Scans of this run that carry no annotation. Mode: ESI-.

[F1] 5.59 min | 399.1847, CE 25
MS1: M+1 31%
strong (>30%): 399.1850 194.9240 148.9180 367.1948
medium (5-30%): 92.9270 104.8867 203.8831 115.9197

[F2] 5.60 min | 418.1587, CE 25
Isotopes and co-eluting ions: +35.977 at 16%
strong (>30%): 383.1888 129.9739 402.8115 281.8553

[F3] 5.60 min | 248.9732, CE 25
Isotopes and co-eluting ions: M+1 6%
strong (>30%): 248.9732
weak (<5%): 112.9844

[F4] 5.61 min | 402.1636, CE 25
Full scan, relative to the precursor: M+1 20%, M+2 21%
strong (>30%): 402.1637 366.1866
medium (5-30%): 118.8983 99.9240 135.9012 129.9747
weak (<5%): 115.9194 116.9272 153.9536 105.0415 92.9427 112.9469

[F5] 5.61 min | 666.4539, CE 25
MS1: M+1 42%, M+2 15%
strong (>30%): 383.1898
medium (5-30%): 116.9274
weak (<5%): 99.9243 585.1913 475.9431 575.9062 306.2093 526.4342 167.8557 146.9212

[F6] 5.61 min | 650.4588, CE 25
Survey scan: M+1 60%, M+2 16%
strong (>30%): 650.4578 366.1871
medium (5-30%): 242.9439 99.9239 283.2657 174.9557
weak (<5%): 377.7942 218.0819 238.2008 408.2807

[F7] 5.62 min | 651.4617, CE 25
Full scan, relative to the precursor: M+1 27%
strong (>30%): 651.4604 367.1895
medium (5-30%): 366.1874 174.9557 576.7471 252.1436 435.9215 310.9309

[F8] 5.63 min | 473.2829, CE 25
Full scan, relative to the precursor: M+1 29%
strong (>30%): 473.2818
weak (<5%): 285.6988 203.1527 140.9404

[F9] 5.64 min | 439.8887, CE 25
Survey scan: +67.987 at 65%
strong (>30%): 235.9257 87.1374 97.4796
medium (5-30%): 142.6198 118.0876 97.6059

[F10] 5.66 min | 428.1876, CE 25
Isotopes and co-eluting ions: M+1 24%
strong (>30%): 383.1900 115.9189 99.9238 291.8832
medium (5-30%): 100.9322 276.7278

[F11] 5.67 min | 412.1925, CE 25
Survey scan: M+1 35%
strong (>30%): 386.2136 116.9273 99.9242
medium (5-30%): 115.9194 333.1037 401.8473 331.7489 227.9437 81.8773

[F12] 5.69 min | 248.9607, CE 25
strong (>30%): 112.9844

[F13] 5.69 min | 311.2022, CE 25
strong (>30%): 174.9555 311.1982
medium (5-30%): 146.9601 149.0961
weak (<5%): 88.1235 85.8799 160.8943

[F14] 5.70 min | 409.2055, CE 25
strong (>30%): 409.2039 116.9267
medium (5-30%): 288.1512 296.3438 258.2499

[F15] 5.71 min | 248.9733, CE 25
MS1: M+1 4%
strong (>30%): 248.9731
weak (<5%): 112.9843

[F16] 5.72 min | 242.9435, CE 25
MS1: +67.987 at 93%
strong (>30%): 174.9554 146.9601
weak (<5%): 225.1493 180.1616

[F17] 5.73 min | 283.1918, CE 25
strong (>30%): 283.1933 191.0831 239.2001 104.1087 230.8340

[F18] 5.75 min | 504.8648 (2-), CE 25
strong (>30%): 97.4753 97.4811 429.1242 597.0939 112.6015 234.6969 232.9140 409.2138 82.2450 1005.9128 860.0869 151.2899 273.3327 87.9205

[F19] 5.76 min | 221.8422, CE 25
strong (>30%): 221.8421
medium (5-30%): 134.7645 154.7994

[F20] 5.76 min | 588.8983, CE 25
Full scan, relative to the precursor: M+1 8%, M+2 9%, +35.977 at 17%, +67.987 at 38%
strong (>30%): 112.9843 97.4750 97.4812 134.3593 120.7226 83.7585 89.4547 78.1989 84.8418

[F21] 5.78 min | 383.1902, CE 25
strong (>30%): 383.1916 116.9272
medium (5-30%): 97.4760 94.2477 220.4097 88.6403 180.5121

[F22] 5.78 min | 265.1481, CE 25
strong (>30%): 265.1474
medium (5-30%): 97.4755 97.4809 128.7066

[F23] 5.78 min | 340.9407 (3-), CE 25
strong (>30%): 297.2434 578.0369 222.8411
medium (5-30%): 610.4956 97.4800 828.4826 158.9747 594.7567 75.0069 86.5174 242.9571 315.8081 139.1920 639.7515

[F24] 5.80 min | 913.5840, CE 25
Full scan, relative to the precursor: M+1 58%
strong (>30%): 913.5839
medium (5-30%): 314.3727 473.1337 649.8469 232.9158 346.2907 199.7679

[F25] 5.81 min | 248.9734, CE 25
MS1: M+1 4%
strong (>30%): 248.9731
weak (<5%): 112.9844

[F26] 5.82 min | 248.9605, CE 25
strong (>30%): 112.9844

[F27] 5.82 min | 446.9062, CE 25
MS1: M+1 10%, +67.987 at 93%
strong (>30%): 174.9555 97.4771 242.9436
medium (5-30%): 326.4533 130.0323 114.2466 81.1775 77.2746

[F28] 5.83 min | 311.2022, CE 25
strong (>30%): 174.9555 311.1990
medium (5-30%): 146.9599 268.1906

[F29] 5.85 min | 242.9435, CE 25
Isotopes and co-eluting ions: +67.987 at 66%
strong (>30%): 174.9554 146.9603
medium (5-30%): 225.1488
weak (<5%): 189.8809 91.9292

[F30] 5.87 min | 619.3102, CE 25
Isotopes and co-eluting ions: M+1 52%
strong (>30%): 97.4789 86.6162 194.1413 101.8477 110.3766 83.1776

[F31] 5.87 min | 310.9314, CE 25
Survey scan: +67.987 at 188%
strong (>30%): 174.9553
medium (5-30%): 157.0089 289.5886 231.6416 155.3122
weak (<5%): 119.2065

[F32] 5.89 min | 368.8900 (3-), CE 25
strong (>30%): 164.9262 577.9863 174.9548 232.9146
medium (5-30%): 97.4765 143.0681 907.3987 947.6042 76.8962 882.0168 578.0718 79.0231 250.6398 124.1967

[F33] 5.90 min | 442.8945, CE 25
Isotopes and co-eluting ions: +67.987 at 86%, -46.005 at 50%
strong (>30%): 102.9550 238.9323 112.9848 404.1668 396.1795 233.1013

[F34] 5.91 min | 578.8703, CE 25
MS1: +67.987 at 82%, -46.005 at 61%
strong (>30%): 102.9552 238.9324 489.1825 92.1160

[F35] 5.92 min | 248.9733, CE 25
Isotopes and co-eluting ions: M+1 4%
strong (>30%): 248.9732
weak (<5%): 112.9844

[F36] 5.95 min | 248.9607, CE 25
strong (>30%): 112.9844

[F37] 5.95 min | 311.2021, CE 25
strong (>30%): 174.9554
medium (5-30%): 149.0962 146.9605 108.0760 127.9350 141.0788

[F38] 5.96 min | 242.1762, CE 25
strong (>30%): 242.1753 174.9554 146.9602
medium (5-30%): 130.9622 78.0554

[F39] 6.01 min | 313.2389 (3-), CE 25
strong (>30%): 75.0068 313.2381 244.8968 543.0851 690.8874 468.4702 223.9454
medium (5-30%): 76.2127 97.4755 194.9777 82.8889 125.0200

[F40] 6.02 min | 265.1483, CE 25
strong (>30%): 265.1479
medium (5-30%): 80.9320 222.8736 96.9583

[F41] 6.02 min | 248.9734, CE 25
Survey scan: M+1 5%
strong (>30%): 248.9732
weak (<5%): 112.9844

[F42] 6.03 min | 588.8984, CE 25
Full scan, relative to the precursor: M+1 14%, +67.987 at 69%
strong (>30%): 112.9843 248.9607
medium (5-30%): 328.1857 458.2019 133.0469

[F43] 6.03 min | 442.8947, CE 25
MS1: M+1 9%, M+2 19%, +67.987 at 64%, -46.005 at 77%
strong (>30%): 102.9557
medium (5-30%): 97.4765 112.9844 380.7631 419.5548 87.2165

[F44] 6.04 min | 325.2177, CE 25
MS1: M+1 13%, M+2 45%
strong (>30%): 325.2171
medium (5-30%): 279.8571 137.8438 86.9848 132.9440 129.8641

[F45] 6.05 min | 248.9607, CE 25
strong (>30%): 112.9843

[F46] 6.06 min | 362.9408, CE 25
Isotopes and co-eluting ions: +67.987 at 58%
strong (>30%): 158.9776 97.4791 226.9645
medium (5-30%): 102.5996 173.4828 256.3983 219.4621

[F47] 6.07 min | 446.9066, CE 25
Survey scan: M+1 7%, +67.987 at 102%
strong (>30%): 174.9554 242.9431
medium (5-30%): 97.4766 136.4571 181.5297 184.3002 88.5153 132.5045 75.4240

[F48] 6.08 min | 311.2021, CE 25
strong (>30%): 174.9552 311.1979
medium (5-30%): 146.9601 149.0969 259.0152 269.1767

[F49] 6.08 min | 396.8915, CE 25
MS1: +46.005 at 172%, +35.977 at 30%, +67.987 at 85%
strong (>30%): 146.9221 192.9284 182.8637 302.9932
medium (5-30%): 278.1620 90.9316

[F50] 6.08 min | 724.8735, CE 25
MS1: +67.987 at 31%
strong (>30%): 248.9607 112.9840 316.9492 577.7648 418.7109 554.3030 435.2856 114.0237

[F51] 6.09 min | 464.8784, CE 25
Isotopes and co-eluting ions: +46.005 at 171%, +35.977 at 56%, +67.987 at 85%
strong (>30%): 419.9590 192.9285 97.4764 112.1544 83.7822 113.2308 164.5314 77.3218 80.6461

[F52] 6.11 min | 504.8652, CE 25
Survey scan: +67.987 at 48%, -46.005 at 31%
strong (>30%): 97.4802 164.9267 97.4746 150.4443 306.6562 89.9098 277.0219 75.1988

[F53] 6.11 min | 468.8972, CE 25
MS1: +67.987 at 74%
strong (>30%): 112.9841 361.2564 302.0071 206.0677 145.9053

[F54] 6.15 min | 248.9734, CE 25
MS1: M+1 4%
strong (>30%): 248.9732
weak (<5%): 112.9844

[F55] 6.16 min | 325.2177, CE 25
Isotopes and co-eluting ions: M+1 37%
strong (>30%): 325.2182
medium (5-30%): 279.8558 243.0138 281.7386 168.9375

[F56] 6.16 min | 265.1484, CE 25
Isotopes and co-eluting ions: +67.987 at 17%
strong (>30%): 265.1479
medium (5-30%): 219.8456 81.1023 108.0451

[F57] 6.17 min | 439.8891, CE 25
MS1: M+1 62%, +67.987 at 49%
strong (>30%): 235.9251 202.0264 284.2624

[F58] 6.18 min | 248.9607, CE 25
strong (>30%): 112.9844

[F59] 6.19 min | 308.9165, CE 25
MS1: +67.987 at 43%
strong (>30%): 104.9521
medium (5-30%): 118.8851

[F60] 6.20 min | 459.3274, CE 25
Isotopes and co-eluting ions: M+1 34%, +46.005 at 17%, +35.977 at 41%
strong (>30%): 459.3271
medium (5-30%): 254.9243 292.3645 335.8859 402.4297 316.8207

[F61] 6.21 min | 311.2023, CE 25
strong (>30%): 174.9554
medium (5-30%): 149.0961 146.9600 275.7871 78.0712

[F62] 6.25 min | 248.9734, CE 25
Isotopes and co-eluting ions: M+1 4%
strong (>30%): 248.9732
weak (<5%): 112.9844

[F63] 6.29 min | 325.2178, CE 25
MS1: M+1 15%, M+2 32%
strong (>30%): 325.2173
medium (5-30%): 279.8574 97.4776 83.6438 84.7921

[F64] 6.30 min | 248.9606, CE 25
strong (>30%): 112.9844

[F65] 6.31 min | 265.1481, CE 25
strong (>30%): 265.1482 97.4760
medium (5-30%): 96.9585 97.4816 219.8453

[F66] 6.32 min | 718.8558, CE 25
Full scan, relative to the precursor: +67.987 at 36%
strong (>30%): 242.9435 174.9558
medium (5-30%): 124.9182 119.9230

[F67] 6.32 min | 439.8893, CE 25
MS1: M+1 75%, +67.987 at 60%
strong (>30%): 235.9256 106.4213 97.4762 199.8995

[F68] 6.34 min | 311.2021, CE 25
strong (>30%): 174.9553 311.1992
medium (5-30%): 146.9607 112.1453 125.8637 180.9621 208.0373

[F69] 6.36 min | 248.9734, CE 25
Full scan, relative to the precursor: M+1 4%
strong (>30%): 248.9732
weak (<5%): 112.9844

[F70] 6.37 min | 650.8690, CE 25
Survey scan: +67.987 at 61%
strong (>30%): 242.9437 174.9556 310.9318
medium (5-30%): 439.3491 527.5251 259.0674 117.0587

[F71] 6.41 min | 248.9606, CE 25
strong (>30%): 112.9843

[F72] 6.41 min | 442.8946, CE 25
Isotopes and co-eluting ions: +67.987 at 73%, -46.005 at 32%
strong (>30%): 102.9554 238.9318
medium (5-30%): 112.9842 274.9608

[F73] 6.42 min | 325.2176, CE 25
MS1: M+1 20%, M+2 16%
strong (>30%): 325.2175
medium (5-30%): 280.9198 184.9639 79.8934 85.0907

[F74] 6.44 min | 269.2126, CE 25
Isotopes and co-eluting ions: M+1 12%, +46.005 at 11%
strong (>30%): 269.2118
medium (5-30%): 180.9029

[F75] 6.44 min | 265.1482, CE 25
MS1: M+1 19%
strong (>30%): 265.1477
medium (5-30%): 88.9969 223.0309

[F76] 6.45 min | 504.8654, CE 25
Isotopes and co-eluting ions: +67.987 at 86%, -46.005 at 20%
strong (>30%): 164.9262 104.0265 124.0681 89.9552

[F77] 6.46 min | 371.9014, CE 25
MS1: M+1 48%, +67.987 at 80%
strong (>30%): 235.9260 153.3250 177.6959 175.7251 193.9285 93.4508

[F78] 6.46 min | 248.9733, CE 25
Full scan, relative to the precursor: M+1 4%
strong (>30%): 248.9732
weak (<5%): 112.9843

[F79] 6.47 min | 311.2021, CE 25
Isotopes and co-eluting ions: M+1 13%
strong (>30%): 174.9555 311.1989
medium (5-30%): 146.9602 149.0963 222.8998 127.8731 154.0575 169.8030

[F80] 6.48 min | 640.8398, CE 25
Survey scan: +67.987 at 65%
strong (>30%): 621.5825 368.8899 280.0347 349.7960 353.0214 195.9120 569.2722 503.3029 490.7162 290.9706 611.1418 319.3699 150.0862 255.8333

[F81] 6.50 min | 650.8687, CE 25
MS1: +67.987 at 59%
strong (>30%): 242.9433 174.9558 310.9314
medium (5-30%): 129.9398 349.0884 475.0217 84.0096

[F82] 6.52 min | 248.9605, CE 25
strong (>30%): 112.9844

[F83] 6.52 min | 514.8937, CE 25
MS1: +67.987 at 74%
strong (>30%): 174.9552 242.9436
medium (5-30%): 432.0557 333.0460 127.9850 213.1617 395.2065 119.1248 152.9227

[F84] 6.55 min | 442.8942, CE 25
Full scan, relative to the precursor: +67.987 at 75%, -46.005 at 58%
strong (>30%): 102.9556
medium (5-30%): 238.9321 170.9448 273.2983 83.0559 134.8497 203.2107

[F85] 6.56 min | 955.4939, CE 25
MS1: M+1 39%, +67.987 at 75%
strong (>30%): 281.2492 819.5130
medium (5-30%): 327.2318 283.2417 397.8000 325.8379 142.8230 716.5375 285.3239 134.9750 91.8607

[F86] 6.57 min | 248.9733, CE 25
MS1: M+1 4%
strong (>30%): 248.9732
weak (<5%): 112.9844

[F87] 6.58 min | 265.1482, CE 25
strong (>30%): 265.1480
medium (5-30%): 96.9584 97.4792 185.5289 218.5869 130.7101

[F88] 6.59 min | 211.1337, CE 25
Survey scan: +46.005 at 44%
strong (>30%): 211.1338 167.1431 166.9589
medium (5-30%): 89.9051 182.9540 180.8514 184.8212

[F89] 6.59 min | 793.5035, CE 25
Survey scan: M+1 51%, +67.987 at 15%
strong (>30%): 255.2334 327.2327 793.4967 283.2433
medium (5-30%): 464.3650 408.3550 608.9431 448.2805 192.1787 96.9868 164.0821

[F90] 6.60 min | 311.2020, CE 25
strong (>30%): 174.9553 311.1974
medium (5-30%): 146.9599 149.0954

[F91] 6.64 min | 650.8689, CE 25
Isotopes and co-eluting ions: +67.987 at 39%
strong (>30%): 242.9433 174.9554 577.8342 310.9309
medium (5-30%): 452.2318 263.2083 128.0198

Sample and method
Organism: Homo sapiens
MS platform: Thermo Q Exactive Orbitrap
Run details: a blank or control run
Sample: medium: DMEM with 10% fetal bovine serum; method: negative ion mode; material: renal cancer cells; strain: RCC4; extract: methanol-chloroform lipid extraction; genotype: control shRNA (shNC)
Title: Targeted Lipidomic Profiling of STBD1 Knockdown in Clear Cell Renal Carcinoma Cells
